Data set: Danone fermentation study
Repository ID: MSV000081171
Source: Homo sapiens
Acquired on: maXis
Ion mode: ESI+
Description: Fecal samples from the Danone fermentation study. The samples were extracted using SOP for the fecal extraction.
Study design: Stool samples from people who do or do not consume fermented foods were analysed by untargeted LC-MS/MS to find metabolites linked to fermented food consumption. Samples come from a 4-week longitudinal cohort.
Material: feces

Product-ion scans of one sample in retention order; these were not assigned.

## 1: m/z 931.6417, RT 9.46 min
- strong: 929.1664 / 929.6705 / 931.6433
- weak: 99.0815 / 101.0985 / 117.0894 / 273.1933 / 291.2188 / 418.2986 / 447.3001 / 505.3271 / 621.4120 / 622.4429 / 679.4615 / 737.5020 / 795.5539 / 927.6674 / 928.2114

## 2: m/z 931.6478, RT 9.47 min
- strong: 929.1653 / 929.6719 / 931.6443
- weak: 81.0317 / 118.0958 / 157.1201 / 387.2386 / 447.2910 / 487.3312 / 503.3156 / 505.3354 / 621.4175 / 680.4627 / 737.4958 / 911.6253 / 921.1469 / 928.1587 / 928.6580

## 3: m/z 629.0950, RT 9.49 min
- strong: 247.8287 / 267.1754 / 629.0930
- weak: 81.0313 / 117.0894 / 157.1057 / 175.1307 / 214.1437 / 244.1691 / 255.1571 / 273.1870 / 331.2267 / 389.2545 / 409.2608 / 438.2859 / 467.3106 / 621.4245 / 626.4377

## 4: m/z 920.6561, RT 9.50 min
- strong: 99.0806 / 101.0941 / 117.0901 / 175.1302 / 215.1432 / 233.1746 / 244.1665 / 273.1849 / 331.2302 / 389.2482 / 505.3360 / 561.3583 / 565.9566 / 677.9712 / 789.9901 / 916.6210 / 917.1198 / 917.6321

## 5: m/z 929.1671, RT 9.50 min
- strong: 99.0813 / 117.0901 / 273.1891 / 337.1046 / 389.2522 / 447.2946 / 505.3340 / 563.3741 / 621.4211 / 679.4653 / 737.4996 / 795.5422 / 926.7053 / 927.1956 / 929.1621
- weak: 87.0445 / 157.1233 / 680.4612

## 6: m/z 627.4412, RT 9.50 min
- strong: 81.0323 / 115.0765 / 117.0898 / 175.1326 / 186.1231 / 215.1520 / 233.1766 / 244.1615 / 267.1772 / 273.1881 / 302.2111 / 305.8782 / 389.2522 / 409.2611 / 505.3266 / 554.8647 / 563.3807 / 621.4243

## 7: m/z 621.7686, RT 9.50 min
- strong: 81.0295 / 99.0815 / 101.0957 / 115.0746 / 117.0906 / 186.1236 / 215.1458 / 302.2058 / 305.8727 / 389.2473 / 409.2711 / 445.2782 / 447.2856 / 467.3152 / 505.3391 / 619.0694 / 619.3654 / 619.4376

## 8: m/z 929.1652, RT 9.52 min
- strong: 87.0455 / 117.0898 / 313.1959 / 371.2428 / 389.2552 / 447.2917 / 561.3549 / 563.3735 / 621.4179 / 679.4625 / 680.4687 / 737.5031 / 795.5458 / 796.5526 / 853.5815 / 926.6940 / 927.1894 / 929.1696

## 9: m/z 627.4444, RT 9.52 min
- strong: 81.0312 / 87.0430 / 101.0957 / 117.0914 / 157.1030 / 175.1304 / 186.1254 / 215.1460 / 244.1657 / 247.8309 / 248.1631 / 267.1790 / 409.7635 / 447.2954 / 505.3314 / 563.3697 / 621.4260 / 625.4955

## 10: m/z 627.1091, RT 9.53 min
- strong: 99.0797 / 117.0905 / 157.1243 / 175.1334 / 186.1227 / 247.8277 / 267.1784 / 389.2537 / 409.2664 / 438.2908 / 438.7933 / 447.2947 / 467.3047 / 496.3320 / 505.3369 / 563.3740 / 621.4157 / 627.1091

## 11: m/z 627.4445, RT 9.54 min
- strong: 99.0798 / 117.0903 / 175.1323 / 186.1236 / 215.1469 / 247.8285 / 267.1765 / 273.1847 / 302.2063 / 305.8747 / 325.2184 / 380.2440 / 389.2495 / 409.2694 / 447.2893 / 467.3055 / 505.3306 / 621.4170

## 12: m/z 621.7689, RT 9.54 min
- strong: 117.0908 / 175.1309 / 244.1663 / 247.8290 / 248.1684 / 267.1747 / 302.2044 / 389.2543 / 409.2655 / 438.2964 / 447.2912 / 467.3120 / 496.3318 / 505.3333 / 563.3787 / 618.7415 / 619.3660 / 619.4237

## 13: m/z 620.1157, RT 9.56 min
- strong: 81.0304 / 99.0798 / 117.0904 / 157.1041 / 175.1320 / 186.1256 / 233.1756 / 244.1672 / 247.8286 / 267.1787 / 273.1866 / 286.8600 / 331.2098 / 380.2440 / 389.2489 / 409.2676 / 447.2907 / 505.3303

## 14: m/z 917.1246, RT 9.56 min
- strong: 115.0731 / 117.0899 / 175.1319 / 215.1466 / 233.1758 / 244.1636 / 273.1879 / 302.2096 / 331.2314 / 447.2974 / 505.3349 / 563.3792 / 621.4168 / 679.4559 / 737.5012 / 795.5427 / 853.5914 / 917.1255

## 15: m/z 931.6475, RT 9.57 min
- strong: 929.1675 / 929.6702 / 931.6463
- weak: 117.0908 / 175.1304 / 233.1745 / 273.1831 / 389.2528 / 447.2969 / 505.3373 / 563.3765 / 621.4169 / 679.4583 / 680.4684 / 737.5024 / 795.5422 / 853.5847 / 920.6547

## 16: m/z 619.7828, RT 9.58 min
- strong: 81.0317 / 117.0914 / 175.1339 / 186.1227 / 215.1445 / 233.1741 / 244.1653 / 247.8305 / 267.1758 / 273.1906 / 302.2062 / 389.2505 / 438.2911 / 447.2929 / 467.3064 / 496.3329 / 505.3354 / 563.3762

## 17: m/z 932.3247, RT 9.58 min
- strong: 929.3448 / 929.8482 / 932.3258
- weak: 99.0982 / 117.1136 / 389.3309 / 447.3773 / 505.4277 / 563.4828 / 621.5352 / 622.5425 / 679.5914 / 737.6415 / 738.6547 / 795.6948 / 853.7429 / 911.8043 / 930.3488

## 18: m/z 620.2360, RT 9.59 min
- strong: 99.0997 / 101.1146 / 117.1123 / 157.1532 / 175.1676 / 186.1610 / 233.2160 / 244.2119 / 247.8776 / 273.2375 / 302.2655 / 331.2790 / 380.3217 / 389.3221 / 409.3459 / 438.3761 / 447.3759 / 525.4484

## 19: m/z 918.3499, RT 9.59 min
- strong: 99.0995 / 101.1148 / 117.1127 / 157.1534 / 175.1651 / 215.1871 / 233.2161 / 244.2136 / 273.2378 / 302.2657 / 389.3282 / 505.4322 / 563.4852 / 621.5366 / 679.5911 / 737.6419 / 795.6958 / 916.7988

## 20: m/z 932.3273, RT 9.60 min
- strong: 929.3420 / 929.8474 / 932.3254
- weak: 117.1126 / 157.1362 / 215.1861 / 389.3312 / 447.3781 / 505.4298 / 563.4893 / 621.5369 / 622.5434 / 679.5912 / 737.6389 / 795.6942 / 853.7477 / 911.7983 / 930.3483

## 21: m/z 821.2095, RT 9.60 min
- strong: 99.0969 / 117.1135 / 157.1503 / 233.2177 / 764.3378 / 764.6729 / 765.0179 / 798.2103 / 818.2301 / 818.7314 / 821.2160
- weak: 101.1144 / 215.2054 / 264.2264 / 765.3333 / 797.7153 / 817.7105 / 819.2205

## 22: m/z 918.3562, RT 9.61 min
- strong: 101.1149 / 117.1132 / 175.1652 / 215.1848 / 233.2191 / 244.2143 / 273.2400 / 302.2675 / 331.2900 / 389.3252 / 447.3766 / 505.4316 / 563.4814 / 621.5380 / 679.5880 / 737.6451 / 795.6943 / 916.7978

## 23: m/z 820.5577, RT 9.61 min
- strong: 99.0789 / 157.1216 / 764.1832 / 764.5235 / 764.8630 / 765.1913 / 818.0734 / 818.5812 / 820.5599
- weak: 117.0912 / 233.1720 / 337.1036 / 764.4593 / 797.5515 / 816.5712 / 817.0560 / 817.6051 / 818.5120

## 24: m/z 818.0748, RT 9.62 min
- strong: 99.0814 / 117.0899 / 157.1193 / 420.8279 / 434.0619 / 764.1942 / 764.5353 / 764.8640 / 797.5599 / 798.0630 / 814.5311 / 814.6986 / 814.8879 / 815.0430 / 815.5591 / 816.0502 / 816.1100 / 818.0817

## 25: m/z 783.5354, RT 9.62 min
- strong: 87.0428 / 496.3293 / 563.3936 / 781.2086 / 781.5305 / 781.6099 / 781.8727 / 783.5353
- weak: 117.0921 / 157.1238 / 233.1668 / 258.1714 / 363.9045 / 365.1347 / 583.3951 / 737.5204 / 762.9978 / 780.2150

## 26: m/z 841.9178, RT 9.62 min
- strong: 337.1047 / 783.5306 / 783.8771 / 839.9339 / 840.2545 / 841.9184
- weak: 87.0447 / 117.0859 / 338.1122 / 383.2599 / 409.2625 / 447.2940 / 467.3121 / 554.3651 / 782.8564 / 784.2118 / 837.5968 / 839.6097

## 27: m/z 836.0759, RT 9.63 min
- strong: 87.0449 / 99.0829 / 117.0897 / 157.1203 / 206.1404 / 267.1754 / 273.1920 / 389.2501 / 438.2845 / 438.7954 / 487.3198 / 496.3109 / 505.3361 / 783.8840 / 795.5564 / 833.0949 / 833.6149 / 836.0831

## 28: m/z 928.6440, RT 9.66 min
- strong: 87.0447 / 117.0906 / 175.1331 / 447.2939 / 505.3320 / 563.3789 / 621.4200 / 679.4609 / 737.4957 / 738.5059 / 795.5473 / 796.5531 / 853.5809 / 907.6166 / 908.1179 / 911.6269 / 926.6786 / 928.6431

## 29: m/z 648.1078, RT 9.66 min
- strong: 337.1052 / 338.1103 / 648.1126
- weak: 81.0321 / 117.0902 / 157.1306 / 215.1472 / 233.1760 / 248.1662 / 333.1693 / 339.1162 / 344.9092 / 465.3620 / 563.3776 / 645.4852 / 645.7902 / 646.1223 / 646.4408

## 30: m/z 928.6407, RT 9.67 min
- strong: 87.0440 / 117.0900 / 389.2520 / 447.2958 / 505.3378 / 563.3846 / 621.4272 / 679.4667 / 680.4633 / 737.4984 / 738.5099 / 795.5515 / 907.6193 / 908.1250 / 908.6261 / 925.6534 / 926.6668 / 928.6461

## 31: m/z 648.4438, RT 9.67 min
- strong: 337.1036 / 338.1081 / 648.4433
- weak: 81.0310 / 117.0910 / 215.1526 / 247.8318 / 267.1805 / 331.2133 / 337.0432 / 339.1140 / 481.2524 / 628.7683 / 643.5714 / 646.1029 / 646.4464 / 646.7894 / 646.9283

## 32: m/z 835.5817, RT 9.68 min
- strong: 117.0904 / 783.8735 / 833.0949 / 833.6100 / 835.5779
- weak: 87.0438 / 99.0808 / 157.1216 / 175.1355 / 273.1835 / 337.1062 / 438.2911 / 505.3318 / 554.3707 / 583.8944 / 621.4120 / 737.5080 / 783.5345

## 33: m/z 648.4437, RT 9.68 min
- strong: 337.1039 / 338.1083 / 648.4423
- weak: 81.0309 / 115.0748 / 117.0921 / 157.1216 / 175.1341 / 186.1237 / 215.1470 / 244.1674 / 351.2298 / 371.2357 / 447.3000 / 481.2640 / 645.4909 / 646.4307 / 646.7894

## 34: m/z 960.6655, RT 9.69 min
- strong: 958.1951 / 958.6899 / 960.6660
- weak: 117.0904 / 175.1307 / 233.1736 / 563.3790 / 679.4567 / 737.5000 / 795.5424 / 796.5551 / 853.5809 / 911.6322 / 931.6867 / 932.1508 / 957.1874 / 957.6210 / 957.7003

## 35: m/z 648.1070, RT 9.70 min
- strong: 117.0919 / 337.1042 / 648.1076
- weak: 81.0316 / 99.0791 / 101.0949 / 175.1324 / 186.1243 / 247.8322 / 267.1751 / 273.1891 / 286.8588 / 338.1088 / 389.2549 / 447.2917 / 563.3712 / 641.1098 / 646.4535

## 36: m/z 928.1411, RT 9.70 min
- strong: 87.0443 / 203.1301 / 389.2540 / 505.3441 / 563.3841 / 621.4163 / 907.6158 / 908.1188 / 908.6135 / 924.6303 / 925.6591 / 926.1723 / 928.1418
- weak: 357.1879 / 447.2875 / 719.5013 / 738.4984 / 879.6078

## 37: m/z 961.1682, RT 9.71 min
- strong: 958.1858 / 958.6904 / 959.1936 / 959.6651 / 961.1700
- weak: 117.0903 / 175.1271 / 244.1633 / 447.2951 / 505.3329 / 563.3725 / 621.4167 / 679.4666 / 737.5088 / 795.5381 / 853.5947 / 957.1906 / 957.6864

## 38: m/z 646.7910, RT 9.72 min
- strong: 117.0919 / 186.1242 / 233.1728 / 244.1644 / 337.1040 / 389.2498 / 438.2837 / 447.2914 / 505.3387 / 563.3733
- weak: 215.1471 / 248.1583 / 267.1779 / 409.7735 / 467.3025 / 619.4072 / 641.4497 / 646.7928

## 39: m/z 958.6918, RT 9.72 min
- strong: 99.0820 / 117.0919 / 175.1325 / 233.1731 / 447.2877 / 505.3348 / 563.3813 / 621.4190 / 679.4648 / 737.4941 / 738.5125 / 795.5385 / 796.5325 / 797.5663 / 911.6269 / 955.7139 / 957.1860 / 958.6909

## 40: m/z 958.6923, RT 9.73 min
- strong: 115.0766 / 117.0905 / 175.1320 / 389.2495 / 447.2965 / 505.3340 / 563.3782 / 621.4156 / 679.4537 / 737.5020 / 795.5491 / 796.5479 / 853.5830 / 911.6287 / 956.7113 / 957.1907 / 958.6909
- weak: 956.2088

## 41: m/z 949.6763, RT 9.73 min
- strong: 87.0454 / 99.0814 / 101.0972 / 117.0897 / 175.1316 / 215.1419 / 244.1659 / 273.1860 / 389.2683 / 447.2968 / 563.3809 / 679.4583 / 795.5423 / 853.5910 / 945.6406 / 946.1467 / 946.6481 / 947.1470

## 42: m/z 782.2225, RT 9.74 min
- strong: 81.0305 / 87.0441 / 101.0948 / 117.0898 / 157.1234 / 175.1314 / 229.1427 / 313.2038 / 438.2928 / 447.2904 / 467.3113 / 496.3415 / 779.5118 / 779.5639 / 779.8939 / 780.2400 / 780.5523 / 782.2183

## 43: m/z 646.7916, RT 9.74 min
- strong: 81.0317 / 99.0792 / 117.0902 / 175.1346 / 186.1230 / 215.1418 / 233.1730 / 247.8310 / 302.2071 / 325.2208 / 337.1055 / 389.2490 / 447.2923 / 467.3095 / 505.3341 / 563.3759 / 621.4192 / 646.7918

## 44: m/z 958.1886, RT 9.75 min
- strong: 117.0904 / 175.1323 / 233.1746 / 447.2926 / 505.3344 / 563.3791 / 621.4141 / 679.4649 / 737.5079 / 795.5411 / 853.5795 / 854.5976 / 911.6249 / 958.1897
- weak: 87.0421 / 99.0812 / 157.1236 / 956.2119

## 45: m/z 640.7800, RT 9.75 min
- strong: 81.0302 / 117.0892 / 175.1350 / 186.1229 / 228.8169 / 233.1754 / 247.8310 / 267.1765 / 337.1000 / 409.2654 / 438.2851 / 447.2945 / 467.3136 / 563.3769 / 621.4186 / 638.0897 / 638.4280 / 638.7587

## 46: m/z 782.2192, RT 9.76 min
- strong: 87.0438 / 99.0793 / 101.0964 / 117.0903 / 175.1307 / 233.1755 / 244.1666 / 389.2502 / 467.3033 / 496.8299 / 505.3300 / 554.3693 / 679.4684 / 737.5043 / 778.5522 / 778.7949 / 779.5195 / 782.2264

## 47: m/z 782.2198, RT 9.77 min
- strong: 87.0442 / 117.0938 / 157.1039 / 203.1219 / 215.1550 / 233.1749 / 331.2130 / 389.2500 / 438.2910 / 467.3130 / 496.3331 / 525.3531 / 613.3368 / 621.4099 / 679.4611 / 737.5142 / 780.5858 / 782.2246

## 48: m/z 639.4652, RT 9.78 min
- strong: 99.0803 / 117.0916 / 175.1315 / 215.1438 / 247.8297 / 267.1772 / 305.8714 / 389.2473 / 409.2730 / 409.7723 / 438.2899 / 447.2927 / 467.3078 / 496.3257 / 505.3347 / 563.3736 / 621.4131 / 636.9394

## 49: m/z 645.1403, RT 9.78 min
- strong: 81.0307 / 117.0913 / 175.1302 / 186.1239 / 215.1441 / 247.8339 / 248.1661 / 267.1754 / 273.1865 / 380.2482 / 389.2508 / 438.2875 / 447.2920 / 467.3097 / 496.3324 / 505.3358 / 563.3757 / 621.4218

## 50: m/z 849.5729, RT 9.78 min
- strong: 117.0890 / 681.5501 / 805.5321 / 808.0002 / 826.5852 / 845.0781 / 845.5892 / 847.0902 / 847.6003 / 849.5805
- weak: 99.0797 / 343.2051 / 677.5056 / 682.5478 / 846.5600 / 847.2603 / 847.7094 / 848.0070

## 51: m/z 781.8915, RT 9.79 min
- strong: 87.0434 / 99.0797 / 117.0901 / 175.1317 / 186.1196 / 233.1742 / 273.1828 / 331.2079 / 438.2856 / 447.2982 / 467.3081 / 467.8017 / 496.8359 / 583.3835 / 621.4260 / 737.4993 / 779.8753 / 781.8904

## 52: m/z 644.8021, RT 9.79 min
- strong: 99.0809 / 117.0912 / 186.1218 / 247.8297 / 267.1756 / 273.1888 / 302.2059 / 305.8732 / 325.2210 / 380.2415 / 389.2496 / 438.2899 / 447.2927 / 467.3100 / 505.3339 / 525.3517 / 563.3768 / 621.4183

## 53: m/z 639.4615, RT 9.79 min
- strong: 81.0304 / 101.0960 / 117.0895 / 186.1240 / 215.1466 / 233.1779 / 247.8292 / 267.1768 / 273.1846 / 305.8709 / 389.2511 / 409.2718 / 438.2860 / 447.2906 / 467.3142 / 496.3326 / 505.3348 / 621.4227

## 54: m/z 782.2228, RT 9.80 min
- strong: 87.0426 / 99.0769 / 117.0920 / 157.1217 / 175.1308 / 186.1220 / 233.1745 / 325.2169 / 363.9111 / 438.2890 / 505.3264 / 525.3464 / 563.3722 / 583.3965 / 621.4143 / 780.2322 / 780.5511 / 782.2269

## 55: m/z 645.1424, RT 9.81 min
- strong: 99.0799 / 117.0907 / 175.1327 / 186.1236 / 247.8316 / 267.1773 / 305.8736 / 306.2078 / 380.2432 / 389.2510 / 409.2698 / 438.2906 / 447.2941 / 467.3109 / 496.3322 / 505.3353 / 563.3793 / 621.4182

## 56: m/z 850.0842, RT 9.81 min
- strong: 827.0810 / 847.1067 / 847.5935 / 848.1227 / 848.2319 / 850.0759
- weak: 81.0313 / 87.0434 / 157.1243 / 337.1124 / 534.8895 / 649.4575 / 679.5284 / 827.0466 / 827.5857 / 846.5867 / 848.5046 / 848.5667

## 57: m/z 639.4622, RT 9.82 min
- strong: 81.0312 / 99.0801 / 117.0905 / 175.1325 / 186.1243 / 215.1460 / 228.8175 / 244.1680 / 247.8326 / 267.1752 / 273.1874 / 302.2083 / 305.8697 / 389.2517 / 409.2661 / 438.2895 / 447.2918 / 496.3325

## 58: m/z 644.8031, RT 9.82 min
- strong: 81.0308 / 99.0800 / 117.0914 / 175.1354 / 186.1243 / 233.1746 / 247.8308 / 267.1756 / 305.8710 / 389.2522 / 409.2701 / 409.7700 / 438.2904 / 447.2920 / 467.3098 / 505.3378 / 563.3781 / 621.4205

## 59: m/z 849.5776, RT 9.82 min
- strong: 87.0428 / 99.0808 / 157.1230 / 808.0048 / 826.5709 / 847.1050 / 847.5977 / 849.5819
- weak: 158.1278 / 648.1065 / 675.9717 / 677.5106 / 678.5150 / 805.5408 / 827.0816 / 827.5766 / 845.9103 / 846.5772

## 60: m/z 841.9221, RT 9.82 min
- strong: 117.0904 / 783.8705 / 784.5453 / 839.9362 / 840.2628 / 841.9172
- weak: 99.0820 / 157.1195 / 313.1982 / 337.1087 / 438.2872 / 438.7940 / 447.2914 / 525.3542 / 554.8743 / 679.4679 / 784.2071 / 838.6188

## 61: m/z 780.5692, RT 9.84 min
- strong: 117.0912 / 175.1298 / 186.1241 / 305.8722 / 389.2593 / 409.2715 / 438.2895 / 447.2908 / 496.3333 / 525.3495 / 554.8767 / 583.3970 / 583.8979 / 603.4067 / 621.4249 / 679.4590 / 737.5034 / 780.5794

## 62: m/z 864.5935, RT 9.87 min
- strong: 860.5906 / 861.2641 / 861.5744 / 862.6098 / 864.6000
- weak: 117.0982 / 139.0723 / 206.1393 / 365.1342 / 409.2719 / 783.8658 / 844.0873 / 860.2573 / 860.8511 / 860.9192 / 861.9605 / 862.1141 / 862.2477

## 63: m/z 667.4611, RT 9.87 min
- strong: 101.0965 / 117.0894 / 365.1325 / 648.1123 / 649.1078 / 664.6142 / 667.4575
- weak: 175.1342 / 264.2692 / 266.8516 / 267.1782 / 284.8141 / 311.2977 / 325.2079 / 447.2907 / 648.4474 / 664.4556 / 665.4589

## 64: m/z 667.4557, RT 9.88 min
- strong: 648.4498 / 665.4734 / 667.4579
- weak: 81.0304 / 87.0385 / 99.0833 / 175.1319 / 244.1622 / 307.7106 / 313.1947 / 324.8762 / 325.2040 / 365.1342 / 409.2739 / 429.2873 / 648.1064 / 648.7704 / 664.4368

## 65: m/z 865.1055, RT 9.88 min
- strong: 860.9089 / 862.1230 / 862.6198 / 865.1028
- weak: 87.0455 / 137.1050 / 157.1238 / 200.1206 / 217.0145 / 229.1529 / 337.1135 / 785.5566 / 786.0356 / 842.2590 / 861.2631 / 861.9230 / 863.1359 / 863.5721

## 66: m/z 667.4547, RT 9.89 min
- strong: 365.1322 / 667.4556
- weak: 87.0439 / 99.0806 / 117.0895 / 175.1317 / 186.1241 / 206.1427 / 267.1761 / 273.1881 / 325.1958 / 337.1037 / 505.3235 / 648.1089 / 648.4549 / 664.4713 / 665.1373 / 665.8050

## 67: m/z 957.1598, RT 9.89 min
- strong: 87.0443 / 99.0790 / 117.0889 / 175.1342 / 447.2933 / 505.3338 / 621.4169 / 622.4194 / 679.4683 / 680.4586 / 737.5039 / 795.5430 / 853.5894 / 911.6238 / 936.6392 / 937.1368 / 937.6428 / 957.1678

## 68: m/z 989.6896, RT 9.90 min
- strong: 961.1704 / 987.7071 / 989.6867
- weak: 99.0828 / 157.1221 / 563.3827 / 621.4187 / 682.8019 / 737.5171 / 853.5928 / 902.1101 / 902.6198 / 959.6507 / 960.1617 / 960.6827 / 986.2087 / 986.7175 / 987.2217

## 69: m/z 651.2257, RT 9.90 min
- strong: 337.1044 / 648.1075 / 648.4434 / 648.7776 / 649.1133 / 649.4434
- weak: 233.1735 / 338.1074 / 647.4327 / 647.7580 / 648.2965 / 648.5662 / 648.6429 / 649.0327

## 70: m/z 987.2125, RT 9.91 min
- strong: 117.0960 / 175.1339 / 215.1778 / 337.1049 / 390.3033 / 447.2882 / 621.4150 / 760.6284 / 795.5378 / 873.5797 / 903.0825 / 909.5913 / 960.6953 / 969.6744 / 983.7279 / 984.7376 / 985.6880 / 987.2023

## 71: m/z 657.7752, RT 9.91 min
- strong: 81.0318 / 87.0455 / 157.1210 / 227.8084 / 245.1764 / 350.7213 / 371.2410 / 409.7747 / 429.2772 / 445.2606 / 612.9082 / 621.4171 / 623.4280 / 654.5453 / 656.1323 / 657.7761
- weak: 233.1736 / 496.3242

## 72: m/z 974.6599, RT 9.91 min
- strong: 117.0905 / 971.6637 / 972.1880 / 972.7001 / 974.6647
- weak: 81.0321 / 87.0453 / 118.0905 / 175.1346 / 244.1649 / 667.7852 / 677.4382 / 707.4548 / 735.4810 / 795.5526 / 951.6392 / 970.6499 / 971.7673

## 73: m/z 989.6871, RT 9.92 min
- strong: 987.2087 / 987.7134 / 989.6875
- weak: 87.0427 / 117.0891 / 215.1509 / 337.1044 / 389.2475 / 448.2925 / 503.3287 / 505.3294 / 621.4074 / 679.4698 / 795.5538 / 911.6381 / 986.1818 / 986.2355 / 986.6954

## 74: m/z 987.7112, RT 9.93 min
- strong: 87.0443 / 99.0830 / 157.1255 / 175.1353 / 505.3477 / 563.3812 / 564.3918 / 621.4022 / 679.4542 / 738.5037 / 795.5416 / 853.5865 / 911.6412 / 984.2111 / 984.7372 / 984.9975 / 986.1818 / 987.7000
